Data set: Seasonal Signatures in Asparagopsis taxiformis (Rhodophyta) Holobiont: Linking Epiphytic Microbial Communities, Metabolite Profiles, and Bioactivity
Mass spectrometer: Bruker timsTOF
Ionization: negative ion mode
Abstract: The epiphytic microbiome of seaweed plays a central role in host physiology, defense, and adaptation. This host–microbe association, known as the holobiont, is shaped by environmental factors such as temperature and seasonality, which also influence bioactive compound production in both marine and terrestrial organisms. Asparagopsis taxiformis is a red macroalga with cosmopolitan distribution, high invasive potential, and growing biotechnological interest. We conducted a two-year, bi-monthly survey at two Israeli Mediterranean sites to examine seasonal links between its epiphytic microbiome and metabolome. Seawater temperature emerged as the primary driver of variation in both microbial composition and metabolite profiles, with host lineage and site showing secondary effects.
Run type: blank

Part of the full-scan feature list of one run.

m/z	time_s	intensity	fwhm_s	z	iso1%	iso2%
736.5278	671	1.7e3	34	-	-	-
661.4033	671	1.7e3	15	-	-	-
196.8427	672	1.8e3	31	-	-	-
720.4056	672	1.6e3	18	-	-	-
313.1129	672	1.6e3	37	-	-	-
688.2681	673	1.5e3	10	-	-	-
153.9924	673	1.1e3	6	-	-	-
199.1700	674	1.5e3	8	-	-	-
540.3939	674	1.2e3	6	-	-	-
359.0134	675	1.7e3	6	-	-	-
200.9862	675	1.6e3	7	-	-	-
668.3160	675	1.6e3	13	-	-	-
724.4271	675	1.4e3	12	-	-	-
780.2480	675	1.3e3	6	-	-	-
689.5064	677	1.4e3	7	-	-	-
144.9920	679	1.2e3	14	-	-	-
326.2696	681	1.9e3	8	-	-	-
488.2592	681	1.8e3	5	-	-	-
650.2453	681	1.6e3	5	-	-	-
301.0407	683	1.7e3	30	-	-	-
696.3623	683	1.2e3	12	-	-	-
361.2580	684	1.6e3	14	-	-	-
290.9036	689	1.3e3	18	-	-	-
438.8176	691	1.7e3	8	-	-	-
292.8986	691	1.6e3	10	-	-	-
383.0091	691	1.6e3	25	-	-	-
254.9269	691	1.2e3	8	-	-	-
381.0131	693	1.6e3	12	-	-	-
325.0089	693	1.2e3	6	-	-	-
150.8865	695	1.8e3	22	-	-	-
110.8991	695	1.6e3	14	-	-	-
132.8677	697	1.3e3	7	-	-	-
493.3910	698	1.4e3	12	-	-	-
323.8755	699	1.8e3	13	-	-	-
495.2217	702	1.5e3	6	-	-	-
402.8491	703	1.8e3	7	-	-	-
264.9049	703	1.7e3	7	-	-	-
243.9026	703	1.5e3	8	-	-	-
444.9714	703	1.2e3	5	-	-	-
526.7751	704	1.9e3	7	-	-	-
181.9402	705	1.9e3	12	-	-	-
460.8200	705	1.3e3	5	-	-	-
241.9072	706	1.7e3	27	-	-	-
444.8062	706	1.6e3	14	-	-	-
176.9008	707	1.8e3	9	-	-	-
234.8605	707	1.4e3	7	-	-	-
381.0127	709	1.4e3	7	-	-	-
438.8177	711	1.4e3	9	-	-	-
290.9032	712	1.9e3	8	-	-	-
198.8927	713	1.7e3	10	-	-	-
261.0596	713	1.3e3	13	-	-	-
304.8575	715	1.8e3	9	-	-	-
344.8493	716	1.6e3	8	-	-	-
248.8953	717	1.9e3	22	-	-	-
288.8878	717	1.7e3	19	-	-	-
188.9047	719	1.2e3	10	-	-	-
330.2902	720	1.7e3	8	-	-	-
410.8221	720	1.4e3	8	-	-	-
471.1782	721	1.9e3	9	-	-	-
498.8198	721	1.4e3	19	-	-	-
368.8367	721	1.3e3	9	-	-	-
134.8947	722	1.6e3	12	-	-	-
486.5619	722	1.3e3	10	-	-	-
394.8526	725	1.8e3	23	-	-	-
556.7967	725	1.6e3	33	-	-	-
161.8939	727	1.8e3	18	-	-	-
381.8747	728	1.9e3	33	-	-	-
534.8171	728	1.6e3	26	-	-	-
322.8966	730	1.8e3	15	-	-	-
328.8904	730	1.6e3	35	-	-	-
256.9269	730	1.3e3	10	-	-	-
216.9344	731	1.7e3	16	-	-	-
362.8902	731	1.6e3	16	-	-	-
840.6979	731	1.4e3	14	-	-	-
626.7896	731	1.3e3	14	-	-	-
520.8274	731	1.2e3	7	-	-	-
620.7843	732	1.4e3	17	-	-	-
414.8643	732	1.3e3	7	-	-	-
573.8100	732	1.2e3	9	-	-	-
930.6883	733	1.8e3	18	-	-	-
593.8074	733	1.5e3	8	-	-	-
587.7994	733	1.4e3	16	-	-	-
596.7845	733	1.4e3	30	-	-	-
425.8492	734	1.5e3	17	-	-	-
470.8407	734	1.4e3	10	-	-	-
376.8900	734	1.4e3	6	-	-	-
608.7915	734	1.3e3	16	-	-	-
628.7698	735	1.8e3	25	-	-	-
588.7951	735	1.5e3	8	-	-	-
685.7754	735	1.5e3	11	-	-	-
646.7858	735	1.5e3	20	-	-	-
673.7652	735	1.2e3	6	-	-	-
641.7765	736	1.8e3	19	-	-	-
160.9492	736	1.6e3	32	-	-	-
355.8733	736	1.4e3	15	-	-	-
429.8472	736	1.3e3	19	-	-	-
564.7908	737	1.9e3	41	-	-	-
178.9630	737	1.7e3	27	-	-	-
602.7897	737	1.4e3	15	-	-	-
559.8143	738	1.9e3	24	-	-	-
